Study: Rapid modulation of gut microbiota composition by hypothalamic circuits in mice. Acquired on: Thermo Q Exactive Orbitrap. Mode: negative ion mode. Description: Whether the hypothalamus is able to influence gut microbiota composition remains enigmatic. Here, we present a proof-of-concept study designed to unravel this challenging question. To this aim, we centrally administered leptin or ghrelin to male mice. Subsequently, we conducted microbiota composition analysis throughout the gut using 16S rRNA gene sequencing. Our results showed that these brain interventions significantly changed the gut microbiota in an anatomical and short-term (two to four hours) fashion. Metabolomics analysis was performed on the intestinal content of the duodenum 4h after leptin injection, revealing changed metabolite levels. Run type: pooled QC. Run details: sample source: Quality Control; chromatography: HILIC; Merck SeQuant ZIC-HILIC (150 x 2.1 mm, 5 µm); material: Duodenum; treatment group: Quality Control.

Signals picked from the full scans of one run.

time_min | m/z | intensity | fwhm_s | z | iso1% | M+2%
12.02 | 140.0366 | 7.2e4 | 48 | - | - | -
12.02 | 177.0414 | 5.8e4 | 131 | - | - | -
12.02 | 77.0287 | 5.1e4 | 16 | - | - | -
12.08 | 217.0834 | 6.0e5 | 13 | - | - | -
12.08 | 115.0050 | 4.9e5 | 16 | - | - | -
12.08 | 201.0888 | 3.4e5 | 13 | - | - | -
12.08 | 238.9943 | 2.6e5 | 13 | - | - | -
12.08 | 90.9822 | 2.1e5 | 10 | - | - | -
12.08 | 154.9998 | 1.9e5 | 83 | - | - | -
12.08 | 196.0552 | 1.8e5 | 83 | - | - | -
12.08 | 135.0197 | 1.6e5 | 10 | - | - | -
12.08 | 71.0139 | 1.6e5 | 22 | - | - | -
12.08 | 345.1780 | 1.0e5 | 16 | - | - | -
12.08 | 467.3013 | 4.9e4 | 61 | - | - | -
12.08 | 308.0989 | 4.8e4 | 42 | - | - | -
12.08 | 229.0831 | 4.0e4 | 16 | - | - | -
12.08 | 153.0317 | 3.7e4 | 35 | - | - | -
12.08 | 165.0315 | 2.5e4 | 39 | - | - | -
12.13 | 200.0185 | 4.4e5 | 13 | - | - | -
12.13 | 91.0277 | 4.1e5 | 96 | - | - | -
12.13 | 207.0451 | 4.0e5 | 10 | - | - | -
12.13 | 222.0000 | 1.9e5 | 10 | - | - | -
12.13 | 188.9826 | 1.8e5 | 10 | - | - | -
12.13 | 217.0081 | 1.7e5 | 13 | - | - | -
12.13 | 66.0098 | 1.3e5 | 93 | - | - | -
12.13 | 119.0362 | 1.1e5 | 90 | - | - | -
12.13 | 82.9546 | 8.6e4 | 74 | - | - | -
12.13 | 432.2104 | 7.9e4 | 22 | - | - | -
12.13 | 302.1359 | 3.9e4 | 16 | - | - | -
12.13 | 272.1250 | 3.0e4 | 29 | - | - | -
12.13 | 259.0935 | 2.6e4 | 26 | - | - | -
12.18 | 128.9609 | 3.5e5 | 99 | - | - | -
12.18 | 505.2253 | 2.4e5 | 13 | - | - | -
12.18 | 361.1729 | 2.3e5 | 13 | - | - | -
12.18 | 347.1572 | 1.7e5 | 19 | - | - | -
12.18 | 304.1151 | 1.1e5 | 16 | - | - | -
12.18 | 139.0049 | 3.8e4 | 39 | - | - | -
12.18 | 82.9466 | 3.7e4 | 13 | - | - | -
12.18 | 191.0206 | 2.7e4 | 22 | - | - | -
12.24 | 68.9958 | 3.5e5 | 19 | - | - | -
12.24 | 91.0218 | 6.6e4 | 80 | - | - | -
12.24 | 345.1417 | 5.9e4 | 22 | - | - | -
12.24 | 432.1737 | 5.8e4 | 19 | - | - | -
12.24 | 92.0351 | 5.3e4 | 26 | - | - | -
12.24 | 132.0679 | 5.2e4 | 45 | - | - | -
12.24 | 228.0646 | 4.8e4 | 13 | - | - | -
12.24 | 119.9482 | 4.6e4 | 19 | - | - | -
12.24 | 126.9063 | 3.7e4 | 26 | - | - | -
12.24 | 146.0835 | 3.7e4 | 74 | - | - | -
12.29 | 216.0994 | 5.1e5 | 13 | - | - | -
12.29 | 290.1357 | 2.2e5 | 10 | - | - | -
12.29 | 540.2305 | 1.4e5 | 10 | - | - | -
12.29 | 229.0121 | 1.1e5 | 16 | - | - | -
12.29 | 149.0480 | 1.0e5 | 19 | - | - | -
12.29 | 135.0463 | 9.4e4 | 26 | - | - | -
12.29 | 142.9829 | 9.4e4 | 35 | - | - | -
12.29 | 418.1944 | 8.3e4 | 22 | - | - | -
12.29 | 374.1685 | 7.4e4 | 16 | - | - | -
12.29 | 297.2439 | 4.0e4 | 35 | - | - | -
12.29 | 200.0937 | 3.1e4 | 39 | - | - | -
12.29 | 124.0164 | 2.8e4 | 29 | - | - | -
12.34 | 146.9671 | 9.3e5 | 32 | - | - | -
12.34 | 202.0841 | 8.2e5 | 13 | - | - | -
12.34 | 317.1469 | 7.0e5 | 13 | - | - | -
12.34 | 247.0936 | 4.8e5 | 13 | - | - | -
12.34 | 347.0402 | 1.5e5 | 13 | - | - | -
12.34 | 254.0154 | 1.5e5 | 42 | - | - | -
12.34 | 218.9646 | 1.5e5 | 39 | - | - | -
12.34 | 514.2838 | 1.3e5 | 16 | - | - | -
12.34 | 182.9806 | 1.1e5 | 51 | - | - | -
12.34 | 229.1559 | 1.0e5 | 32 | - | - | -
12.34 | 226.9969 | 9.7e4 | 32 | - | - | -
12.34 | 405.2509 | 8.1e4 | 13 | - | - | -
12.34 | 91.0229 | 7.1e4 | 61 | - | - | -
12.34 | 242.0522 | 5.0e4 | 77 | - | - | -
12.34 | 69.0095 | 4.7e4 | 77 | - | - | -
12.34 | 162.0785 | 4.4e4 | 32 | - | - | -
12.34 | 131.0919 | 3.9e4 | 29 | - | - | -
12.34 | 388.1839 | 3.8e4 | 29 | - | - | -
12.34 | 213.0890 | 3.8e4 | 29 | - | - | -
12.34 | 118.0062 | 3.7e4 | 71 | - | - | -
12.34 | 236.0052 | 3.5e4 | 26 | - | - | -
12.34 | 189.9325 | 3.1e4 | 19 | - | - | -
12.40 | 90.9815 | 3.9e5 | 22 | - | - | -
12.40 | 435.1193 | 3.2e5 | 13 | - | - | -
12.40 | 102.0206 | 2.8e5 | 23 | - | - | -
12.40 | 158.0833 | 1.5e5 | 42 | - | - | -
12.40 | 380.1427 | 1.2e5 | 19 | - | - | -
12.40 | 235.9540 | 1.1e5 | 26 | - | - | -
12.40 | 187.0985 | 1.1e5 | 26 | - | - | -
12.40 | 190.0552 | 7.2e4 | 26 | - | - | -
12.40 | 129.0326 | 5.6e4 | 48 | - | - | -
12.40 | 222.0270 | 5.6e4 | 39 | - | - | -
12.40 | 126.0210 | 5.4e4 | 87 | - | - | -
12.40 | 118.0241 | 5.1e4 | 192 | - | - | -
12.40 | 208.9352 | 4.7e4 | 23 | - | - | -
12.40 | 197.9639 | 4.5e4 | 19 | - | - | -
12.40 | 295.2278 | 4.5e4 | 154 | - | - | -
12.40 | 154.0157 | 3.6e4 | 19 | - | - | -
12.40 | 271.2272 | 3.6e4 | 32 | - | - | -
12.40 | 169.0630 | 3.0e4 | 13 | - | - | -
12.40 | 166.0156 | 2.7e4 | 19 | - | - | -
12.45 | 203.0681 | 2.7e5 | 19 | - | - | -
12.45 | 188.9825 | 1.4e5 | 19 | - | - | -
12.45 | 229.0047 | 7.9e4 | 45 | - | - | -
12.45 | 185.0575 | 6.4e4 | 23 | - | - | -
12.45 | 159.0675 | 5.2e4 | 67 | - | - | -
12.45 | 174.0028 | 4.6e4 | 19 | - | - | -
12.45 | 174.9570 | 2.7e4 | 29 | - | - | -
12.50 | 129.0207 | 1.8e5 | 289 | - | - | -
12.50 | 404.1787 | 1.5e5 | 23 | - | - | -
12.50 | 228.0995 | 8.7e4 | 13 | - | - | -
12.50 | 165.0568 | 7.1e4 | 35 | - | - | -
12.50 | 94.0121 | 6.7e4 | 208 | - | - | -
12.50 | 173.0829 | 6.3e4 | 26 | - | - | -
12.50 | 172.0990 | 5.8e4 | 119 | - | - | -
12.50 | 213.1250 | 5.5e4 | 67 | - | - | -
12.50 | 227.1407 | 5.3e4 | 35 | - | - | -
12.50 | 296.9818 | 4.4e4 | 48 | - | - | -
12.50 | 112.0417 | 4.0e4 | 32 | - | - | -
12.50 | 156.0062 | 3.7e4 | 42 | - | - | -
12.50 | 194.9251 | 3.6e4 | 19 | - | - | -
12.50 | 172.0625 | 3.4e4 | 32 | - | - | -
12.50 | 125.0008 | 3.2e4 | 35 | - | - | -
12.50 | 139.0525 | 3.1e4 | 26 | - | - | -
12.56 | 549.1661 | 4.7e5 | 13 | - | - | -
12.56 | 300.0490 | 3.6e5 | 16 | - | - | -
12.56 | 331.1260 | 2.0e5 | 13 | - | - | -
12.56 | 233.0782 | 1.5e5 | 23 | - | - | -
12.56 | 144.9930 | 3.9e4 | 71 | - | - | -
12.56 | 229.0127 | 3.3e4 | 32 | - | - | -
12.56 | 135.0520 | 2.7e4 | 19 | - | - | -
12.61 | 91.9908 | 5.8e4 | 45 | - | - | -
12.61 | 141.0318 | 4.1e4 | 29 | - | - | -
12.61 | 62.9854 | 3.0e4 | 23 | - | - | -
12.61 | 197.0940 | 2.3e4 | 23 | - | - | -
12.67 | 68.9958 | 3.6e5 | 39 | - | - | -
12.67 | 401.2913 | 9.0e4 | 51 | - | - | -
12.67 | 178.9782 | 2.9e4 | 48 | - | - | -
12.72 | 282.0360 | 7.9e5 | 13 | - | - | -
12.72 | 78.9582 | 2.3e5 | 10 | - | - | -
12.72 | 71.0139 | 1.8e5 | 42 | - | - | -
12.72 | 303.1310 | 1.2e5 | 19 | - | - | -
12.72 | 375.2755 | 1.1e5 | 214 | - | - | -
12.72 | 496.3248 | 5.0e4 | 19 | - | - | -
12.72 | 311.2230 | 4.7e4 | 87 | - | - | -
12.72 | 255.2328 | 4.1e4 | 39 | - | - | -
12.72 | 163.0411 | 3.2e4 | 45 | - | - | -
12.72 | 146.9245 | 3.1e4 | 61 | - | - | -
12.77 | 246.1097 | 4.9e5 | 19 | - | - | -
12.77 | 91.0271 | 4.0e5 | 39 | - | - | -
12.77 | 451.2675 | 3.4e5 | 13 | - | - | -
12.77 | 487.2154 | 2.6e5 | 10 | - | - | -
12.77 | 152.9970 | 5.5e4 | 35 | - | - | -
12.77 | 92.0351 | 5.2e4 | 38 | - | - | -
12.77 | 459.2206 | 5.2e4 | 13 | - | - | -
12.77 | 144.9246 | 4.5e4 | 35 | - | - | -
12.77 | 121.0056 | 3.3e4 | 83 | - | - | -
12.83 | 232.0942 | 7.1e5 | 13 | - | - | -
12.83 | 274.1042 | 4.4e5 | 16 | - | - | -
12.83 | 90.9806 | 3.6e5 | 19 | - | - | -
12.83 | 276.1201 | 2.7e5 | 16 | 1 | 22 | -
12.83 | 312.1089 | 1.6e5 | 13 | - | - | -
12.83 | 133.0102 | 1.1e5 | 48 | - | - | -
12.83 | 184.9936 | 1.0e5 | 128 | - | - | -
12.83 | 138.0321 | 2.8e4 | 19 | - | - | -
12.88 | 549.1660 | 8.1e5 | 13 | 1 | 22 | -
12.88 | 566.1580 | 1.3e5 | 19 | - | - | -
12.88 | 171.0422 | 3.8e4 | 26 | - | - | -
12.93 | 175.0734 | 8.7e5 | 13 | - | - | -
12.93 | 142.9763 | 8.5e5 | 22 | - | - | -
12.93 | 164.9581 | 5.5e5 | 29 | - | - | -
12.93 | 194.9472 | 4.8e5 | 19 | - | - | -
12.93 | 132.8691 | 3.0e5 | 38 | - | - | -
12.93 | 159.9664 | 2.5e5 | 22 | - | - | -
12.93 | 216.9289 | 1.9e5 | 22 | - | - | -
12.93 | 134.8664 | 1.8e5 | 35 | - | - | -
12.93 | 232.9315 | 1.7e5 | 54 | - | - | -
12.93 | 187.9426 | 1.5e5 | 58 | - | - | -
12.93 | 260.0886 | 1.4e5 | 16 | - | - | -
12.93 | 174.9478 | 1.4e5 | 26 | - | - | -
12.93 | 133.0207 | 1.2e5 | 45 | - | - | -
12.93 | 78.9594 | 1.1e5 | 29 | - | - | -
12.93 | 314.9055 | 1.0e5 | 13 | - | - | -
12.93 | 176.9369 | 1.0e5 | 19 | - | - | -
12.93 | 334.1258 | 1.0e5 | 10 | - | - | -
12.93 | 400.2789 | 9.1e4 | 71 | - | - | -
12.93 | 229.9375 | 9.1e4 | 48 | - | - | -
12.93 | 181.0727 | 6.3e4 | 80 | - | - | -
12.93 | 284.9158 | 6.2e4 | 22 | - | - | -
12.93 | 132.9476 | 5.8e4 | 26 | - | - | -
12.93 | 191.0206 | 5.3e4 | 38 | - | - | -
12.93 | 180.9319 | 5.2e4 | 19 | - | - | -
12.93 | 134.0009 | 4.8e4 | 227 | - | - | -
12.93 | 267.9525 | 4.7e4 | 55 | - | - | -
12.93 | 237.0620 | 4.7e4 | 48 | - | - | -
12.93 | 207.0154 | 3.7e4 | 22 | - | - | -
12.93 | 164.0296 | 3.4e4 | 22 | - | - | -
12.93 | 156.0063 | 2.7e4 | 13 | - | - | -
12.99 | 216.0995 | 9.2e5 | 13 | - | - | -
12.99 | 301.1307 | 2.7e5 | 13 | - | - | -
12.99 | 136.8643 | 7.6e4 | 35 | - | - | -
12.99 | 395.1246 | 5.8e4 | 19 | - | - | -
12.99 | 249.9424 | 5.7e4 | 61 | - | - | -
12.99 | 112.0418 | 4.9e4 | 115 | - | - | -
12.99 | 189.0525 | 4.9e4 | 13 | - | - | -
12.99 | 308.0989 | 4.3e4 | 29 | - | - | -
12.99 | 125.0006 | 2.9e4 | 29 | - | - | -
12.99 | 236.0051 | 2.6e4 | 26 | - | - | -
13.04 | 131.0475 | 8.7e5 | 13 | - | - | -
13.04 | 248.9221 | 2.2e5 | 35 | - | - | -
13.04 | 255.0293 | 1.2e5 | 35 | - | - | -
13.04 | 371.2668 | 1.0e5 | 32 | - | - | -
13.04 | 190.0189 | 6.7e4 | 55 | - | - | -
13.04 | 154.9294 | 5.9e4 | 29 | - | - | -
13.04 | 290.0994 | 5.8e4 | 13 | - | - | -
13.04 | 183.0053 | 5.7e4 | 87 | - | - | -
13.04 | 186.9348 | 4.6e4 | 45 | - | - | -
13.04 | 323.0287 | 4.5e4 | 29 | - | - | -
13.04 | 153.0317 | 4.4e4 | 19 | - | - | -
13.04 | 88.9886 | 3.6e4 | 42 | - | - | -
13.04 | 245.9474 | 3.6e4 | 48 | - | - | -
13.09 | 245.9843 | 7.8e5 | 61 | - | - | -
13.09 | 276.1200 | 4.5e5 | 13 | - | - | -
13.09 | 233.0784 | 4.0e5 | 13 | - | - | -
13.09 | 399.2753 | 3.6e5 | 201 | - | - | -
13.09 | 86.0001 | 3.0e5 | 99 | - | - | -
13.09 | 175.0258 | 2.9e5 | 35 | - | - | -
13.09 | 339.1162 | 2.0e5 | 19 | - | - | -
13.09 | 363.1524 | 1.7e5 | 13 | - | - | -
13.09 | 437.2519 | 1.1e5 | 13 | - | - | -
13.09 | 333.1418 | 1.0e5 | 29 | - | - | -
13.09 | 413.1792 | 8.3e4 | 22 | - | - | -
13.09 | 321.0878 | 7.4e4 | 19 | - | - | -
13.09 | 229.0063 | 6.9e4 | 22 | - | - | -
13.09 | 135.9722 | 6.6e4 | 90 | - | - | -
13.09 | 157.0129 | 6.3e4 | 26 | - | - | -
13.09 | 259.0223 | 6.2e4 | 16 | - | - | -
13.09 | 174.0418 | 5.9e4 | 356 | - | - | -
13.09 | 173.0576 | 4.8e4 | 83 | - | - | -
13.09 | 360.1526 | 4.7e4 | 16 | - | - | -
13.09 | 139.0049 | 3.5e4 | 32 | - | - | -
13.09 | 82.9467 | 3.2e4 | 42 | - | - | -
13.09 | 62.9854 | 3.1e4 | 22 | - | - | -
13.09 | 424.2783 | 2.7e4 | 51 | - | - | -
13.15 | 317.1469 | 1.2e5 | 13 | - | - | -
13.15 | 182.9976 | 1.1e5 | 64 | - | - | -
13.15 | 181.9482 | 1.1e5 | 26 | - | - | -
13.15 | 232.9448 | 7.8e4 | 29 | - | - | -
13.15 | 467.2627 | 5.9e4 | 13 | - | - | -
13.15 | 157.9773 | 5.4e4 | 26 | - | - | -
13.15 | 233.9358 | 4.7e4 | 45 | - | - | -
13.15 | 115.0162 | 3.6e4 | 32 | - | - | -
13.20 | 268.0785 | 2.3e5 | 19 | - | - | -
13.20 | 169.0516 | 1.1e5 | 99 | - | - | -
13.20 | 144.0466 | 7.5e4 | 54 | - | - | -
13.20 | 434.1892 | 6.6e4 | 13 | - | - | -
13.20 | 88.0046 | 5.1e4 | 67 | - | - | -
13.20 | 107.9951 | 4.6e4 | 22 | - | - | -
13.20 | 205.0360 | 4.0e4 | 73 | - | - | -
13.20 | 162.0500 | 2.9e4 | 35 | - | - | -
13.20 | 118.9053 | 2.8e4 | 19 | - | - | -
13.20 | 227.0778 | 2.6e4 | 45 | - | - | -
13.25 | 146.9672 | 8.3e5 | 22 | - | - | -
13.25 | 246.1096 | 6.6e5 | 10 | - | - | -
13.25 | 202.0841 | 3.2e5 | 16 | - | - | -
13.25 | 129.9770 | 1.7e5 | 22 | - | - | -
13.25 | 273.1200 | 1.5e5 | 13 | - | - | -
13.25 | 217.9923 | 6.5e4 | 22 | - | - | -
13.25 | 63.9926 | 5.1e4 | 26 | - | - | -
13.25 | 233.9304 | 4.9e4 | 61 | - | - | -
13.25 | 129.0318 | 4.1e4 | 16 | - | - | -
13.25 | 220.9629 | 4.0e4 | 38 | - | - | -
13.25 | 243.0623 | 3.6e4 | 41 | - | - | -
13.25 | 73.9707 | 3.3e4 | 90 | - | - | -
13.25 | 246.9878 | 2.9e4 | 35 | - | - | -
13.31 | 330.1420 | 4.5e5 | 10 | - | - | -
13.31 | 317.1102 | 1.3e5 | 19 | - | - | -
13.31 | 289.1151 | 1.3e5 | 10 | - | - | -
13.31 | 491.2100 | 5.0e4 | 19 | - | - | -
13.31 | 291.9430 | 4.6e4 | 16 | - | - | -
13.31 | 167.0471 | 3.7e4 | 32 | - | - | -
13.31 | 183.0557 | 2.6e4 | 45 | - | - | -
13.36 | 538.2989 | 1.5e5 | 13 | - | - | -
13.36 | 390.1631 | 7.7e4 | 13 | - | - | -
13.36 | 178.0519 | 3.7e4 | 42 | - | - | -
13.41 | 117.0571 | 5.4e4 | 115 | - | - | -
13.41 | 127.0527 | 4.2e4 | 115 | - | - | -
13.47 | 273.0201 | 6.1e5 | 22 | 1 | 8 | -
13.47 | 158.0582 | 5.8e5 | 182 | 1 | 8 | -
13.47 | 292.0721 | 4.2e5 | 16 | - | - | -
13.47 | 370.0888 | 3.8e5 | 19 | 1 | 15 | -
13.47 | 75.5270 | 3.0e5 | 10 | - | - | -
13.47 | 319.0911 | 2.8e5 | 19 | - | - | -
13.47 | 333.0594 | 2.2e5 | 22 | - | - | -
13.47 | 354.0728 | 2.0e5 | 19 | - | - | -
13.47 | 78.9584 | 1.6e5 | 10 | - | - | -
13.47 | 294.0697 | 1.1e5 | 16 | - | - | -
13.47 | 346.1274 | 1.0e5 | 10 | - | - | -
13.47 | 627.1934 | 9.9e4 | 16 | - | - | -
13.47 | 255.0100 | 9.7e4 | 22 | - | - | -
13.47 | 423.2753 | 8.3e4 | 93 | - | - | -
13.47 | 549.1747 | 5.0e4 | 13 | - | - | -
13.47 | 386.0621 | 3.6e4 | 13 | - | - | -
13.47 | 180.0536 | 2.4e4 | 13 | - | - | -
13.52 | 310.9316 | 3.6e4 | 35 | - | - | -
13.57 | 149.0482 | 1.6e5 | 83 | - | - | -
13.57 | 90.9802 | 1.5e5 | 32 | - | - | -
13.57 | 146.0293 | 1.4e5 | 70 | - | - | -
13.57 | 296.9818 | 7.7e4 | 35 | - | - | -
13.57 | 450.2861 | 4.7e4 | 77 | - | - | -
13.57 | 363.1522 | 3.3e4 | 19 | - | - | -
13.62 | 161.0579 | 9.8e5 | 13 | - | - | -
13.62 | 262.1043 | 3.0e5 | 13 | - | - | -
13.62 | 121.0308 | 2.3e5 | 29 | - | - | -
13.62 | 303.1306 | 1.5e5 | 16 | - | - | -
13.62 | 290.0992 | 1.4e5 | 19 | - | - | -
13.62 | 366.2151 | 1.1e5 | 16 | - | - | -
13.62 | 138.9861 | 1.0e5 | 22 | - | - | -
13.62 | 130.0633 | 9.6e4 | 54 | - | - | -
13.62 | 288.0835 | 5.1e4 | 22 | - | - | -
13.62 | 120.0137 | 4.2e4 | 29 | - | - | -
13.62 | 159.0313 | 2.6e4 | 26 | - | - | -
13.68 | 606.0742 | 7.6e5 | 13 | - | - | -
13.68 | 273.1202 | 5.2e5 | 13 | - | - | -
13.68 | 91.0275 | 3.5e5 | 13 | - | - | -
13.68 | 628.0582 | 1.1e5 | 13 | - | - | -
13.68 | 319.1262 | 1.1e5 | 19 | - | - | -
13.68 | 454.3036 | 7.7e4 | 16 | - | - | -
13.68 | 418.1582 | 6.3e4 | 19 | - | - | -
13.68 | 72.9933 | 5.4e4 | 154 | - | - | -
13.68 | 141.0318 | 3.9e4 | 182 | - | - | -
13.73 | 68.9958 | 3.7e5 | 32 | - | - | -
13.73 | 132.8691 | 2.5e5 | 58 | - | - | -
13.73 | 540.0532 | 1.9e5 | 16 | - | - | -
13.73 | 182.9819 | 1.2e5 | 48 | - | - | -
13.73 | 254.0154 | 8.8e4 | 51 | - | - | -
13.73 | 255.0294 | 8.6e4 | 35 | - | - | -
13.73 | 182.9801 | 8.4e4 | 41 | - | - | -
13.73 | 246.9878 | 4.8e4 | 16 | - | - | -
13.73 | 190.0190 | 4.5e4 | 51 | - | - | -
13.73 | 220.9628 | 4.4e4 | 48 | - | - | -
13.73 | 311.2229 | 3.0e4 | 22 | - | - | -
13.73 | 297.1131 | 2.6e4 | 19 | - | - | -
13.79 | 259.1046 | 5.5e5 | 13 | - | - | -
13.79 | 218.0787 | 5.0e5 | 13 | - | - | -
13.79 | 175.0258 | 2.2e5 | 51 | - | - | -
13.79 | 192.0345 | 1.8e5 | 89 | - | - | -
13.79 | 322.0449 | 1.7e5 | 13 | - | - | -
13.79 | 136.8642 | 7.7e4 | 42 | - | - | -
13.79 | 88.0046 | 5.1e4 | 16 | - | - | -
13.79 | 327.0943 | 3.9e4 | 57 | - | - | -
13.79 | 227.1409 | 3.7e4 | 32 | - | - | -
13.79 | 191.0205 | 2.6e4 | 16 | - | - | -
13.84 | 289.1154 | 1.4e5 | 13 | - | - | -
13.84 | 435.2362 | 1.2e5 | 16 | - | - | -
13.84 | 96.0100 | 5.6e4 | 48 | - | - | -
13.84 | 82.9466 | 5.3e4 | 51 | - | - | -
13.84 | 333.1418 | 4.8e4 | 35 | - | - | -
13.84 | 221.9032 | 4.7e4 | 45 | - | - | -
13.84 | 238.0208 | 3.7e4 | 26 | - | - | -
13.84 | 146.9245 | 2.9e4 | 22 | - | - | -
13.89 | 248.9220 | 2.1e5 | 51 | - | - | -
13.89 | 134.8663 | 1.5e5 | 58 | - | - | -
13.89 | 360.1528 | 3.2e4 | 19 | - | - | -
13.89 | 178.9782 | 3.1e4 | 48 | - | - | -
13.89 | 116.9085 | 3.0e4 | 45 | - | - | -
13.89 | 194.9472 | 3.0e4 | 26 | - | - | -
13.94 | 376.1473 | 3.4e5 | 16 | - | - | -
13.94 | 68.9958 | 3.3e5 | 19 | - | - | -
13.94 | 292.1148 | 3.2e5 | 13 | - | - | -
13.94 | 295.0894 | 3.2e5 | 13 | - | - | -
13.94 | 254.0631 | 2.7e5 | 13 | - | - | -
13.94 | 188.0686 | 2.1e5 | 16 | - | - | -
13.94 | 140.0132 | 1.7e5 | 70 | - | - | -
13.94 | 164.9581 | 1.7e5 | 51 | - | - | -
13.94 | 169.0516 | 1.1e5 | 58 | - | - | -
13.94 | 417.1742 | 8.0e4 | 19 | - | - | -
13.94 | 248.0778 | 7.3e4 | 96 | - | - | -
13.94 | 217.9923 | 6.2e4 | 45 | - | - | -
13.94 | 116.9299 | 6.0e4 | 45 | - | - | -
13.94 | 420.1739 | 5.2e4 | 19 | - | - | -
13.94 | 355.1110 | 5.0e4 | 19 | - | - | -
13.94 | 188.9825 | 4.5e4 | 45 | - | - | -
13.94 | 84.9437 | 3.5e4 | 64 | - | - | -
13.94 | 165.0315 | 3.4e4 | 42 | - | - | -
13.94 | 160.0415 | 2.9e4 | 64 | - | - | -
13.94 | 297.2436 | 2.3e4 | 26 | - | - | -
14.00 | 301.1305 | 1.3e5 | 16 | - | - | -
14.00 | 182.9976 | 1.3e5 | 83 | - | - | -
14.00 | 229.0057 | 7.8e4 | 51 | - | - | -
14.00 | 156.0677 | 4.6e4 | 192 | - | - | -
14.00 | 232.9446 | 4.3e4 | 41 | - | - | -
14.00 | 88.9886 | 3.6e4 | 29 | - | - | -
14.00 | 182.9228 | 2.3e4 | 35 | - | - | -
14.05 | 245.0891 | 2.1e5 | 13 | - | - | -
14.05 | 182.9828 | 1.6e5 | 32 | - | - | -
14.05 | 423.2363 | 8.9e4 | 19 | - | - | -
14.05 | 192.0676 | 6.3e4 | 22 | - | - | -
14.05 | 140.0366 | 6.0e4 | 251 | - | - | -
